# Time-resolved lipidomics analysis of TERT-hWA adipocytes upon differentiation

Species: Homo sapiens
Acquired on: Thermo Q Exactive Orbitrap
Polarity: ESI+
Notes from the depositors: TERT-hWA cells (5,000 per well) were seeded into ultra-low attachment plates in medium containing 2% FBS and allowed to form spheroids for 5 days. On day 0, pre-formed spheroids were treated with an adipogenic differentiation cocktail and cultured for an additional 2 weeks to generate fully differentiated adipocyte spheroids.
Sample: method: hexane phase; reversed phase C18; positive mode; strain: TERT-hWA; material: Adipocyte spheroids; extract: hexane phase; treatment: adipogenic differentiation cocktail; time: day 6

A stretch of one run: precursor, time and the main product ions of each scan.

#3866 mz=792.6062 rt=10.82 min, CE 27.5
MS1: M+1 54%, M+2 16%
M/Z|norm. int.
686.4379|0.03
130.1594|1.00
88.1128|0.03
66.0075|0.14
66.0057|0.03

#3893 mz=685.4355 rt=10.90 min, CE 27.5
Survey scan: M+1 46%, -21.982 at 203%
M/Z|norm. int.
685.5591|0.01
685.5344|0.01
685.4369|1.00
685.3137|0.01

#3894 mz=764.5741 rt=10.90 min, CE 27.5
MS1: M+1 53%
M/Z|norm. int.
102.1283|1.00
60.0816|0.05

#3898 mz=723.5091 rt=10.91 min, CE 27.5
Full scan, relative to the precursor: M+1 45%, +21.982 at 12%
M/Z|norm. int.
668.4531|0.07
620.4471|0.06
619.8470|0.06
608.3935|0.20
607.3934|0.08
571.0831|0.07
552.3327|0.26
551.3286|0.18
545.1920|0.07
496.2699|0.21
495.2672|0.15
360.3798|0.06
205.0770|0.06
204.9348|0.07
97.0089|0.23
97.0054|0.14
80.9487|0.06
61.0849|0.06
61.0769|0.40
60.0816|1.00
60.0565|0.25
59.0613|0.07

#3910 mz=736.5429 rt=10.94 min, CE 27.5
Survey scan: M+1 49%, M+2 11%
M/Z|norm. int.
551.3307|0.02
495.2652|0.02
465.3581|0.03
74.0972|1.00

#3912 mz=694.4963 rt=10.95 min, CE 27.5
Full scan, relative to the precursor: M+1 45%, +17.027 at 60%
M/Z|norm. int.
667.4496|0.09
663.4549|0.13
611.3864|0.13
607.3929|0.51
555.3243|0.12
551.3297|0.85
495.2672|1.00
439.2050|0.13
394.6971|0.02
311.2950|0.02
309.2802|0.03
226.9518|0.14
218.9198|0.09
97.0073|0.05
57.0708|0.02
55.0296|0.04

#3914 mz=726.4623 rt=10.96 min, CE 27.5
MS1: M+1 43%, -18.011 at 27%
M/Z|norm. int.
726.4574|0.06
714.1393|0.08
685.4363|1.00
658.0598|0.06
603.5074|0.05
546.0583|0.05
542.5479|0.05
489.5971|0.05
477.4964|0.05
432.9745|0.06
418.2947|0.06
226.9517|0.12
216.9235|0.09
97.0065|0.28
90.9773|0.05
88.0982|0.05
79.0156|0.05

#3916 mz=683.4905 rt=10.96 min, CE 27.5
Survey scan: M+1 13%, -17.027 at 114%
M/Z|norm. int.
610.4023|0.35
609.4006|0.20
554.3386|0.69
553.3334|0.38
534.8136|0.17
498.2766|0.56
497.2731|0.42
496.2672|0.31
441.2110|0.20
226.9531|0.18
216.9233|0.35
214.8087|0.14
192.8180|0.14
179.2152|0.15
158.9642|0.19
97.0091|0.27
97.0058|0.38
94.9501|0.13
83.1161|0.14
77.0876|0.15
65.8899|0.93
65.8879|1.00

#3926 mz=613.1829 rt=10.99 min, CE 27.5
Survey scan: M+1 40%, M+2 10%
M/Z|norm. int.
417.1248|0.26
358.0680|0.89
357.0687|0.70
356.0714|0.98
355.0698|0.30
346.0693|0.28
300.0627|0.31
299.0618|0.46
287.0069|0.42
286.0110|0.46
285.0095|0.44
271.2544|0.25
240.0954|0.34
239.0955|0.57
167.0559|0.40
158.9643|0.26
133.1047|0.61
97.0072|1.00
93.0547|0.24
91.0580|1.00
90.9773|0.27
73.0472|0.31

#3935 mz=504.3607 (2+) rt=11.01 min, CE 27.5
M/Z|norm. int.
914.1298|0.13
891.3476|0.16
706.7728|0.13
467.0842|0.13
463.2975|0.14
407.2353|0.28
403.2406|0.67
396.8370|0.14
368.8831|0.22
347.1778|0.88
331.2183|0.14
311.9271|0.14
300.8958|1.00
273.8331|0.13
242.9254|0.20
232.9084|0.88
232.8970|0.45
184.1116|0.13
164.9207|0.27
151.0973|0.16
97.0070|0.48
96.9224|0.37

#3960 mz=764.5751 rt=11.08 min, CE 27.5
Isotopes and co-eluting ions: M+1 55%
M/Z|norm. int.
102.1283|1.00
60.0817|0.06

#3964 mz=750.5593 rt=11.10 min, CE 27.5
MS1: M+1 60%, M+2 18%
M/Z|norm. int.
551.3287|0.03
226.9519|0.07
216.9233|0.12
158.9645|0.02
97.0069|0.04
90.9774|0.02
88.1128|1.00
88.0876|0.02
88.0764|0.04
87.0923|0.02

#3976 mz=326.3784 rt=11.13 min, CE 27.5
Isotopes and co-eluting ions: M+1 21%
M/Z|norm. int.
326.3786|1.00
251.0006|0.01
235.0504|0.01
233.0371|0.02
183.1017|0.01
174.9925|0.07
159.0421|0.11
153.0700|0.01
117.0915|0.02
116.9953|0.01
98.9847|0.47
97.0066|0.02
88.0763|0.02
80.9486|0.01
59.0500|0.03

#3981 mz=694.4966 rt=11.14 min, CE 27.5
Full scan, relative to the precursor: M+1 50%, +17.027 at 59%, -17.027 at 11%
M/Z|norm. int.
667.4509|0.06
663.4514|0.10
611.3862|0.07
607.3915|0.42
555.3258|0.06
551.3293|0.80
495.2669|1.00
439.2049|0.16
430.0940|0.04
402.2490|0.03
368.0293|0.04
317.1377|0.03
311.2947|0.07
250.1557|0.03
226.9517|0.25
222.1104|0.03
218.9198|0.17
210.8124|0.03
156.0359|0.03
97.0083|0.10
90.9774|0.07
55.0295|0.04

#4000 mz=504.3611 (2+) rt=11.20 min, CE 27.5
M/Z|norm. int.
913.2523|0.14
785.9020|0.12
777.7426|0.13
756.8170|0.16
627.7974|0.14
462.7768|0.12
407.2358|0.19
403.2402|0.53
392.6964|0.12
368.8859|0.14
347.1780|1.00
300.8956|0.69
295.8385|0.12
232.9083|0.84
232.8976|0.23
164.9203|0.13
159.1357|0.12
142.7768|0.12
97.0087|0.24
97.0057|0.23
96.9224|0.29
93.5981|0.11

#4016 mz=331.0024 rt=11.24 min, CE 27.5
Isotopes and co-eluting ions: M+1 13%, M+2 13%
M/Z|norm. int.
237.0466|0.02
216.0868|0.03
176.9896|0.12
174.9924|0.07
159.0420|0.25
159.0211|0.02
98.9848|1.00
97.0080|0.06
80.9486|0.08

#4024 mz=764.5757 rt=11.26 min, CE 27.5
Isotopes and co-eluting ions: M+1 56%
M/Z|norm. int.
500.3950|0.02
102.1283|1.00
101.1078|0.03
60.0817|0.04

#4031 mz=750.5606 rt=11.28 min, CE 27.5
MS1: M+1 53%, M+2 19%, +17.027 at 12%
M/Z|norm. int.
481.2386|0.04
425.1756|0.02
226.9521|0.10
216.9230|0.13
158.9644|0.03
97.0072|0.04
90.9772|0.02
88.1128|1.00
88.0876|0.03
88.0763|0.03
87.0924|0.02
66.0035|0.03
66.0015|0.10

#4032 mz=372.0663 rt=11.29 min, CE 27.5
M/Z|norm. int.
327.0782|0.54
324.2559|0.31
251.0005|0.41
218.9206|0.33
176.1837|0.26
174.9929|0.70
158.9642|0.39
148.0690|0.45
147.0655|0.86
130.0581|0.44
129.1598|0.26
129.0549|1.00
107.9673|0.83
98.9848|0.70
97.0081|0.64
91.0580|0.59
88.0167|0.26
82.9457|0.92
71.0863|0.36
60.0816|0.46

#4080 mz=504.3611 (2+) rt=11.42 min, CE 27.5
M/Z|norm. int.
795.5684|0.14
792.2104|0.16
469.5903|0.15
463.2973|0.22
459.3018|0.24
432.2844|0.14
407.2350|0.35
403.2412|0.41
349.9831|0.13
347.1767|1.00
300.8961|0.54
277.3624|0.14
242.9265|0.17
232.9083|0.90
232.8969|0.33
174.3179|0.13
151.0968|0.17
149.0601|0.16
97.0086|0.29
97.0056|0.25
96.9224|0.37
81.8003|0.13

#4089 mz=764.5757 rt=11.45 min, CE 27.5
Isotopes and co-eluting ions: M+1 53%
M/Z|norm. int.
102.1283|1.00
101.1078|0.04
97.0073|0.03
60.0816|0.04

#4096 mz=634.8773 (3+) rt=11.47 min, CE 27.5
M/Z|norm. int.
529.4275|0.03
362.9271|0.12
347.2234|0.02
315.1964|0.16
311.2594|0.04
294.9396|0.04
259.1335|0.15
226.9519|1.00
158.9644|0.20

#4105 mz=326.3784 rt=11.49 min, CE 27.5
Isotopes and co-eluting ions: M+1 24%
M/Z|norm. int.
326.3787|1.00
304.9112|0.01
290.1222|0.01
235.0503|0.02
233.0363|0.02
183.1016|0.01
174.9926|0.07
159.0420|0.10
117.0914|0.01
101.0963|0.01
98.9848|0.31
97.0084|0.02
97.0055|0.01
89.0604|0.01
88.1130|0.01
88.0763|0.02
71.9666|0.01
59.0500|0.04

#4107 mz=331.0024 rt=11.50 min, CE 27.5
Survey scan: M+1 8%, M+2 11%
M/Z|norm. int.
275.1416|0.03
235.0507|0.02
216.0869|0.03
215.0835|0.02
176.9895|0.11
174.9925|0.11
159.0419|0.24
159.0205|0.02
121.1015|0.02
116.9951|0.03
100.9889|0.03
98.9848|1.00
97.0062|0.05
80.9486|0.05
66.0488|0.18
66.0473|0.03
57.0707|0.02

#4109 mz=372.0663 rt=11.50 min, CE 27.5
M/Z|norm. int.
328.9297|0.37
327.0783|0.55
283.2156|0.31
226.1694|0.27
174.9923|0.80
158.9648|0.32
148.0690|0.70
147.0654|0.63
130.0581|0.52
129.0551|0.85
111.0447|0.52
107.9674|0.60
101.0601|0.51
98.9849|0.73
97.0081|0.82
90.9774|0.68
82.9457|1.00
80.9488|0.31
71.0864|0.39
64.0899|0.29

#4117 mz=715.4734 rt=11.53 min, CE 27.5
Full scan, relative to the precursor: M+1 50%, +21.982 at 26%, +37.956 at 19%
M/Z|norm. int.
715.4720|1.00
659.4107|0.99
657.3945|0.20
603.3484|0.58
601.3328|0.20
547.2854|0.32
545.2697|0.09
543.4428|0.03
519.2903|0.05
491.2226|0.16
463.2291|0.11
459.3099|0.05
435.1605|0.04
407.1651|0.05
365.2476|0.06
351.2335|0.06
309.1858|0.04
195.0995|0.04
97.0068|0.11
90.9774|0.04
65.9328|0.33
57.0708|0.19

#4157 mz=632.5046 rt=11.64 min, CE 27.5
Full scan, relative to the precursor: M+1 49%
M/Z|norm. int.
447.2879|0.03
402.9207|0.02
395.2227|0.09
391.2278|0.17
390.9720|0.02
366.9040|0.02
339.1588|0.03
335.1645|0.76
284.3167|0.02
283.2629|0.03
283.2060|0.09
279.1021|1.00
233.7462|0.02
232.9082|0.03
227.1425|0.03
225.1273|0.02
165.0911|0.03
105.0704|0.03
97.0078|0.06
88.1127|0.03
57.0706|0.10

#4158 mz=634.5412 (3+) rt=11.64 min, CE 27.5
M/Z|norm. int.
585.4892|0.06
529.4274|0.12
430.9139|0.02
392.2315|0.02
362.9270|0.10
336.1668|0.06
335.1654|0.03
315.1960|0.53
291.1595|0.02
281.1085|0.03
280.1059|0.04
259.1333|0.47
226.9519|1.00
158.9643|0.13

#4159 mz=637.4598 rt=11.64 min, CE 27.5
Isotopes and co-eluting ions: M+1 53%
M/Z|norm. int.
637.4604|1.00
581.2418|0.02
515.3484|0.01
478.2960|0.01
290.0403|0.01
210.9194|0.01
141.9653|0.01
102.1266|0.01
97.0069|0.07

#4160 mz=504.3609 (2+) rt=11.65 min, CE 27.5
M/Z|norm. int.
616.0379|0.18
596.0124|0.18
543.2087|0.17
463.2981|0.26
459.3041|0.33
443.5748|0.17
403.2400|0.58
398.1945|0.19
382.5768|0.18
347.1772|0.94
300.8954|1.00
280.1054|0.51
279.1023|0.44
275.5957|0.19
232.9081|0.97
232.8985|0.19
164.9210|0.23
106.9511|0.18
97.0082|0.29
97.0055|0.18
96.9224|0.42
75.0085|0.20

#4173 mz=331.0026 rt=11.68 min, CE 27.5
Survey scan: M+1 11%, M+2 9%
M/Z|norm. int.
264.1779|0.02
252.9986|0.02
216.0868|0.04
204.9137|0.03
176.9897|0.14
174.9924|0.06
159.0420|0.29
159.0210|0.02
116.9951|0.02
100.9890|0.03
98.9848|1.00
97.0089|0.04
97.0057|0.04
90.9771|0.02
80.9486|0.10

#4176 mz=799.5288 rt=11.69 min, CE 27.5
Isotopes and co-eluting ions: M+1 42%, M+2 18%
M/Z|norm. int.
799.5286|1.00
777.5212|0.03
719.5939|0.02
689.2834|0.02
655.8898|0.03
472.1055|0.02
447.2892|0.12
410.8719|0.03
391.2253|0.07
377.0658|0.03
374.2239|0.05
310.0961|0.02
276.8831|0.03
264.9277|0.03
248.9679|0.02
244.9203|0.02
170.8957|0.02
126.0434|0.02
109.1045|0.02
97.0080|0.06
90.9774|0.03
90.8726|0.02

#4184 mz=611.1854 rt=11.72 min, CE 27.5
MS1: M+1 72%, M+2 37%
M/Z|norm. int.
416.1293|0.11
415.1270|0.11
374.0813|0.14
356.0706|0.80
355.0698|0.58
346.0674|0.11
300.0624|0.24
299.0623|0.22
286.0102|0.20
285.0101|0.28
282.2795|0.26
282.1427|0.08
281.2955|0.11
240.0964|0.15
239.0956|0.35
167.0559|0.17
133.1048|0.17
128.9542|0.08
97.0085|0.17
91.0580|0.59
74.0972|1.00
73.0475|0.16

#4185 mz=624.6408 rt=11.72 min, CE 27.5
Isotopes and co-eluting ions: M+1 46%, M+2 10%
M/Z|norm. int.
352.8978|0.03
299.3062|0.03
282.2802|0.05
281.2954|0.03
226.9519|0.43
216.9231|0.30
198.9568|0.03
158.9644|0.12
97.0075|0.07
90.9773|0.11
88.1128|1.00
80.9486|0.07

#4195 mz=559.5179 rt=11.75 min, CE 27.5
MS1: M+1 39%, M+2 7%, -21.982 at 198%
M/Z|norm. int.
559.6091|0.01
559.5906|0.01
559.5187|1.00
559.4464|0.01
559.4283|0.01

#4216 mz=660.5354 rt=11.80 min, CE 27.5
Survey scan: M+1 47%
M/Z|norm. int.
466.3315|0.33
359.6767|0.30
347.2190|0.28
339.2897|1.00
328.1152|0.27
283.2064|0.96
248.2441|0.27
167.0413|0.28
128.9137|0.29
97.0082|0.49
97.0056|0.36
85.1019|0.29
81.0706|0.33
79.9020|0.31
69.0707|0.25
57.0706|0.27

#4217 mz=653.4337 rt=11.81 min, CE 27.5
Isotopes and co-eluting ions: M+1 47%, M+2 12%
M/Z|norm. int.
653.4347|1.00
268.9336|0.12
253.1479|0.11
228.9961|0.23
130.8881|0.11
111.0355|0.10
110.0540|0.09
105.0705|0.13
97.0063|0.67
91.0581|0.10
87.9302|0.10

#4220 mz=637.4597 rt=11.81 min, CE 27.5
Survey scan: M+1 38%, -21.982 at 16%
M/Z|norm. int.
637.4599|1.00
622.4344|0.02
613.8882|0.01
532.2921|0.01
525.1838|0.01
430.0354|0.01
349.9407|0.01
97.0086|0.03
70.0869|0.01
67.8911|0.01
59.0287|0.01
50.9251|0.01

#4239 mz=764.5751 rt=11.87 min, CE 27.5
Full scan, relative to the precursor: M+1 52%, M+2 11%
M/Z|norm. int.
493.3898|0.02
102.1283|1.00
101.1079|0.05
97.0069|0.04
60.0816|0.05

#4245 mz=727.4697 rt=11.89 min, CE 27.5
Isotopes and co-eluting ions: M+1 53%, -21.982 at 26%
M/Z|norm. int.
727.4709|1.00
712.4448|0.01
158.9642|0.01
97.0087|0.01
97.0058|0.01

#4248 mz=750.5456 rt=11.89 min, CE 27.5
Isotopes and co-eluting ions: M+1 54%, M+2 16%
M/Z|norm. int.
743.8604|0.02
593.3643|0.10
537.3011|0.27
481.2389|0.38
470.5081|0.02
428.4520|0.02
425.1763|0.12
420.8618|0.02
410.8577|0.03
352.8978|0.03
342.8691|0.03
226.9521|0.13
216.9230|0.27
158.9643|0.05
97.0073|0.06
90.9774|0.04
88.1128|1.00
88.0876|0.05
88.0764|0.04
87.0923|0.05
80.9487|0.03
57.0708|0.11

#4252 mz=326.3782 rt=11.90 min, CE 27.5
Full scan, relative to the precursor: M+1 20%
M/Z|norm. int.
326.3787|1.00
321.1113|0.01
300.9044|0.01
244.1590|0.01
233.0368|0.01
229.1012|0.01
198.9238|0.01
174.9926|0.07
164.9207|0.01
159.0420|0.09
138.0187|0.01
117.0914|0.02
101.0965|0.01
98.9848|0.37
97.0085|0.02
97.0056|0.02
88.0764|0.02
65.9325|0.11
59.0500|0.03
57.0707|0.01

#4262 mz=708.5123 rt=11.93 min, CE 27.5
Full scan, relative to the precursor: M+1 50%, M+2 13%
M/Z|norm. int.
667.4493|0.06
663.4544|0.13
611.3871|0.12
607.3923|0.50
555.3246|0.09
551.3298|0.91
495.2670|1.00
439.2044|0.13
300.8952|0.02
57.0705|0.02
55.0294|0.06

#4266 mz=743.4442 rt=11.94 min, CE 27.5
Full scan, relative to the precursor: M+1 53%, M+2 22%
M/Z|norm. int.
743.4414|1.00
539.5869|0.08
505.5619|0.07
427.9711|0.07
398.9825|0.07
370.9487|0.07
228.8657|0.11
226.9517|0.09
216.9230|0.08
185.1853|0.08
97.0085|0.39
97.0051|0.17
83.0863|0.06
72.9526|0.08
68.9194|0.08
55.8908|0.06

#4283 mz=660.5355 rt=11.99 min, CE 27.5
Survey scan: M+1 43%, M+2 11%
M/Z|norm. int.
618.9564|0.38
604.3506|1.00
602.3350|0.52
442.4258|0.34
428.0633|0.33
313.2726|0.41
283.2063|0.44
260.2516|0.28
209.9323|0.30
159.8732|0.29
158.8290|0.27
133.1014|0.32
100.8613|0.26
97.0073|0.69
96.8913|0.29
71.0864|0.40
69.8890|0.25
57.0707|0.79

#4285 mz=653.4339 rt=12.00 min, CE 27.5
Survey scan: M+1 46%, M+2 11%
M/Z|norm. int.
565.6024|0.30
476.6821|0.31
356.1638|0.31
278.7661|0.33
224.1352|0.34
133.0865|0.41
127.9327|0.27
105.0707|0.43
97.0077|1.00
87.9839|0.30
84.0213|0.33

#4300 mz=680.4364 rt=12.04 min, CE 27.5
M/Z|norm. int.
667.4478|0.04
663.4552|0.06
611.3882|0.06
607.3918|0.22
555.3247|0.06
551.3297|0.53
512.2476|1.00
511.2443|0.38
495.2670|0.61
456.1845|0.21
455.1817|0.14
439.2037|0.09
400.1212|0.05
97.0091|0.02
97.0057|0.03
57.0708|0.04
56.9164|0.04
56.9149|0.02
55.0296|0.03

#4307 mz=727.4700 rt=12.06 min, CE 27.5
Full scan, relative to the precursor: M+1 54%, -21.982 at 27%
M/Z|norm. int.
727.4709|1.00
712.4428|0.01
686.4399|0.01
514.2489|0.01
228.8729|0.01
97.0097|0.01
97.0063|0.02

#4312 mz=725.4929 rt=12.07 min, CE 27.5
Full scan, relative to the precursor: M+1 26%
M/Z|norm. int.
685.4220|0.02
631.9745|0.03
568.3107|0.09
567.3071|0.03
512.2477|1.00
511.2444|0.52
484.2453|0.03
456.1853|0.08
455.1810|0.07
434.8167|0.02
399.1176|0.02
310.7391|0.03
97.0083|0.04
97.0058|0.02
90.9772|0.03
57.0707|0.06
56.9162|0.04

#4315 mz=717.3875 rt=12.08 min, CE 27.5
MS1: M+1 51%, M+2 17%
M/Z|norm. int.
673.0665|0.38
661.4218|0.42
655.2780|0.37
605.3531|0.55
549.2896|0.45
494.7596|0.39
492.7254|0.42
475.3419|0.36
407.6723|0.39
333.1380|0.34
230.0503|0.37
134.8422|0.37
134.8364|0.30
128.0293|0.29
124.8742|0.32
97.0060|1.00

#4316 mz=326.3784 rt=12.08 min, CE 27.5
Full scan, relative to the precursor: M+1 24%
M/Z|norm. int.
326.3786|1.00
251.0007|0.01
235.0504|0.02
233.0364|0.01
174.9926|0.09
172.2061|0.01
169.9518|0.01
159.0419|0.10
131.1490|0.01
117.0914|0.02
116.9949|0.01
101.0967|0.01
98.9848|0.39
97.0082|0.05
88.0764|0.01
80.9485|0.01
70.0521|0.01
59.0500|0.03
57.0708|0.02

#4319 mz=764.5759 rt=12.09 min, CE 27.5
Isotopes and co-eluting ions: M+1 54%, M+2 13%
M/Z|norm. int.
547.4725|0.04
493.3900|0.10
465.3583|0.03
135.1171|0.02
102.1283|1.00
101.1079|0.05
97.0074|0.03
60.0816|0.08

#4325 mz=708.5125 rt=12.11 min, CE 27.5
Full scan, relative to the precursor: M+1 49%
M/Z|norm. int.
667.4503|0.07
663.4554|0.11
611.3868|0.10
607.3921|0.50
555.3239|0.08
551.3297|0.93
495.2668|1.00
439.2041|0.11
300.8958|0.02
97.0068|0.04
57.0707|0.02
55.0297|0.04

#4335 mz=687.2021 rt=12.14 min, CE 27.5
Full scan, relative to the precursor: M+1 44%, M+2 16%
M/Z|norm. int.
432.0888|0.21
421.9958|0.19
421.0843|0.17
420.0876|0.16
362.0283|0.43
361.0268|0.74
360.0289|0.70
359.0287|0.57
357.0678|0.24
299.0622|0.23
241.0924|0.21
240.0965|0.21
239.0956|0.30
226.9518|0.22
167.0560|0.48
133.1049|0.19
97.0087|0.17
97.0057|0.24
91.0580|0.82
73.0475|0.26
65.9653|1.00
65.9633|0.33

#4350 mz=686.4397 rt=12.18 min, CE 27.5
M/Z|norm. int.
686.4401|1.00
431.0882|0.05
429.0906|0.04
421.0849|0.04
419.0874|0.06
361.0262|0.22
360.0293|0.14
359.0291|0.21
357.0677|0.08
356.0710|0.05
355.0706|0.06
299.0627|0.06
285.0105|0.05
241.0932|0.04
240.0966|0.04
239.0955|0.16
225.0434|0.09
167.0556|0.09
133.1047|0.07
97.0066|0.05
91.0580|0.26
73.0476|0.05

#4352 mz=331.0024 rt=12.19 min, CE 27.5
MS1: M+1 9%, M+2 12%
M/Z|norm. int.
216.0871|0.02
215.0834|0.03
213.2346|0.02
176.9895|0.14
174.9927|0.09
159.0420|0.26
159.0210|0.03
140.0110|0.02
116.9953|0.03
100.9889|0.03
98.9848|1.00
97.0067|0.05
80.9485|0.07

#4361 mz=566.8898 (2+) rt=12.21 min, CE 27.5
M/Z|norm. int.
511.2439|0.10
455.1812|0.05
362.9276|0.03
226.9520|1.00
158.9644|0.22
97.0067|0.02
90.9772|0.10

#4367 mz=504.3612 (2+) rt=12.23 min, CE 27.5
M/Z|norm. int.
895.4404|0.14
873.1445|0.14
829.2331|0.12
776.4337|0.16
599.0811|0.14
459.3033|0.22
407.9537|0.13
403.2406|0.54
362.8589|0.13
347.1780|0.64
300.8954|0.91
283.5435|0.11
242.9261|0.15
232.9084|1.00
232.8971|0.27
229.7514|0.18
164.9210|0.19
156.3248|0.15
106.9511|0.13
97.0076|0.80
96.9224|0.36
89.0603|0.13

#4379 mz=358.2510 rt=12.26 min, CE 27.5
M/Z|norm. int.
341.0951|0.10
293.1800|0.07
275.1410|0.11
222.8793|0.13
215.0832|0.40
164.9209|0.30
159.0211|0.11
149.0238|0.20
122.9921|0.08
110.9158|0.08
97.0085|0.21
97.0053|0.19
91.0548|0.57
90.9775|0.10
77.0453|0.08
65.8860|1.00

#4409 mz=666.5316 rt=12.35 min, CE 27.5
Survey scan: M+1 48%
M/Z|norm. int.
554.3392|0.03
545.5008|0.04
545.4578|1.00
517.4629|0.03
498.2741|0.04
497.2736|0.05
441.2134|0.02
311.2948|0.09
293.1749|0.13
229.1591|0.03
219.1014|0.03
217.1594|0.04
216.9237|0.03
211.1483|0.03
203.1071|0.05
161.0965|0.19
159.0805|0.03
149.0967|0.03
97.0083|0.04
85.1019|0.04
71.0863|0.03
57.0707|0.06
